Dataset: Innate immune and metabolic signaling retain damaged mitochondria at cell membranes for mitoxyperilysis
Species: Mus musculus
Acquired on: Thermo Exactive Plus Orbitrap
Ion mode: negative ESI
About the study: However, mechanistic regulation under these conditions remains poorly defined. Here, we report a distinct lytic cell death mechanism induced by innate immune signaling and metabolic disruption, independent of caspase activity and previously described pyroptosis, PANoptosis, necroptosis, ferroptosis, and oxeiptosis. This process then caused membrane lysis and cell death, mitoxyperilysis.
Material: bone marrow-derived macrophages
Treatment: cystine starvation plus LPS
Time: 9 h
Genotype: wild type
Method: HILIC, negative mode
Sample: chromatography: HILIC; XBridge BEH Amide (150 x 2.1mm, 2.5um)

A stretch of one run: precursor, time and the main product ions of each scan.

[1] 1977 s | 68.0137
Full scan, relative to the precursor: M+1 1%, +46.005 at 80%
68.014 [10000]
50.003 [5327]

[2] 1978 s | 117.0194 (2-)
73.029 [10000]
117.019 [2781]
99.009 [973]
59.013 [495]

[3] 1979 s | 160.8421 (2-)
160.842 [10000]
125.900 [70]

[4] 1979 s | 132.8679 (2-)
132.868 [10000]
115.004 [6177]
71.013 [2747]
72.993 [744]
89.024 [585]
59.013 [300]

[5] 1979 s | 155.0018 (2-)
172.958 [10000]
96.970 [6955]
113.061 [5573]
108.109 [4631]
168.952 [4342]
166.512 [4337]
81.684 [4309]
78.959 [4232]
118.872 [4166]
73.547 [4100]
129.715 [3966]
142.913 [3903]
153.399 [3891]
88.505 [3776]
76.784 [3555]
79.837 [3475]
75.563 [3423]
64.875 [3381]

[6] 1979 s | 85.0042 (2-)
85.004 [10000]
57.993 [1075]
86.528 [200]
98.247 [177]
62.885 [165]
63.719 [152]
73.076 [148]
61.654 [144]
59.678 [133]

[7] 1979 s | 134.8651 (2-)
134.865 [10000]
76.970 [87]
91.633 [70]
107.050 [67]
75.733 [59]
62.348 [59]
110.723 [58]
152.600 [57]
90.895 [57]
144.138 [55]
83.020 [53]
100.690 [51]

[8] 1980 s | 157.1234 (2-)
157.124 [10000]
97.066 [1027]
114.989 [1000]
75.008 [861]
59.013 [749]
113.097 [748]
139.076 [685]
113.061 [221]
112.923 [187]
99.224 [152]
154.129 [142]
178.161 [138]
109.480 [135]
95.713 [131]
51.865 [131]
94.781 [130]
106.317 [126]
69.286 [125]

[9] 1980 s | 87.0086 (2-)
87.009 [10000]
71.800 [1243]
92.055 [1241]
67.737 [1239]
93.923 [1177]
59.239 [1175]
51.193 [1103]
101.700 [1103]
56.388 [1094]
75.653 [1089]
68.051 [1076]
80.600 [1032]
74.887 [1024]
61.000 [1008]
76.536 [991]
56.591 [975]
55.185 [953]
57.279 [942]

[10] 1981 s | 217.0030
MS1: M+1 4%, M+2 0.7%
59.013 [10000]
174.993 [4580]
217.003 [955]

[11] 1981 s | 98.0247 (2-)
98.025 [10000]
71.013 [119]
62.154 [107]
86.010 [105]
59.423 [104]
73.828 [101]
74.469 [101]
95.438 [99]
73.216 [99]
59.479 [96]
77.135 [96]
113.938 [95]
63.239 [95]
74.271 [90]
77.176 [87]
70.243 [81]

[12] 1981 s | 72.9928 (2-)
72.993 [10000]
54.251 [112]
78.708 [112]
69.220 [110]
64.545 [105]
53.435 [96]
75.973 [93]
52.264 [85]

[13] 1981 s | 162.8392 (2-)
162.839 [10000]
119.050 [164]

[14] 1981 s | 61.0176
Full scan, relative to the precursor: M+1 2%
61.018 [10000]
60.988 [649]
60.993 [296]

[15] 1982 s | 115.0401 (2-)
71.050 [10000]
115.040 [5840]
59.013 [1785]
71.013 [1320]
97.029 [600]
73.040 [545]

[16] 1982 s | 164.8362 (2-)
164.836 [10000]
93.035 [161]
91.633 [153]
121.066 [119]
104.606 [117]
161.942 [116]
147.728 [114]
57.282 [114]
87.001 [108]
101.107 [98]
70.764 [97]
61.686 [93]
63.499 [93]
58.873 [92]
66.343 [91]
50.965 [90]
66.053 [86]

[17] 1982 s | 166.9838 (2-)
166.984 [10000]
148.973 [8457]
184.994 [516]

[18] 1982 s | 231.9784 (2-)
59.013 [10000]
187.989 [737]

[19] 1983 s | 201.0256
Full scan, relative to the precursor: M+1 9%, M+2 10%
59.013 [10000]
157.036 [821]
201.026 [797]
125.097 [475]

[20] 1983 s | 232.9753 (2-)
59.013 [10000]
188.986 [609]

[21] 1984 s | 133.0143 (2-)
115.004 [10000]
133.014 [5056]
71.013 [4360]
72.993 [1131]
89.024 [688]
59.013 [437]
75.008 [408]

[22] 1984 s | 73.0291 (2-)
73.029 [10000]
78.820 [121]
75.774 [121]
50.703 [116]
58.649 [115]
59.422 [113]
52.167 [112]
70.180 [111]
61.995 [108]
65.205 [104]
67.247 [103]
63.731 [102]
61.877 [101]
64.119 [99]

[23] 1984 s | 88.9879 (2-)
59.013 [10000]
60.993 [3795]
88.988 [2007]
103.444 [486]
106.412 [402]

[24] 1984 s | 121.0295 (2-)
121.030 [10000]
93.035 [256]
91.633 [167]
113.468 [117]
124.273 [109]
117.460 [105]
60.201 [104]
96.595 [101]
63.755 [100]
133.275 [99]
138.418 [95]
117.152 [93]
61.617 [89]
72.472 [86]
71.517 [85]
67.243 [83]
64.646 [82]
58.881 [76]

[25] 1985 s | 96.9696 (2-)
78.959 [10000]
96.970 [2146]

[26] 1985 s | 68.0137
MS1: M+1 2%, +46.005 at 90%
68.014 [10000]
50.003 [6104]

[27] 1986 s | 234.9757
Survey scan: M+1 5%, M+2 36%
59.013 [10000]
131.973 [914]
175.963 [708]

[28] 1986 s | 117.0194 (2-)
73.029 [10000]
117.019 [2482]
99.009 [1000]
59.013 [505]

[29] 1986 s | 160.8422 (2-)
160.842 [10000]
125.900 [132]

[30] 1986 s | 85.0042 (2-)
85.004 [10000]
57.993 [923]
91.252 [172]
104.615 [169]
62.953 [163]
82.616 [161]
63.735 [158]
99.229 [152]
74.281 [149]
57.357 [147]
65.596 [144]
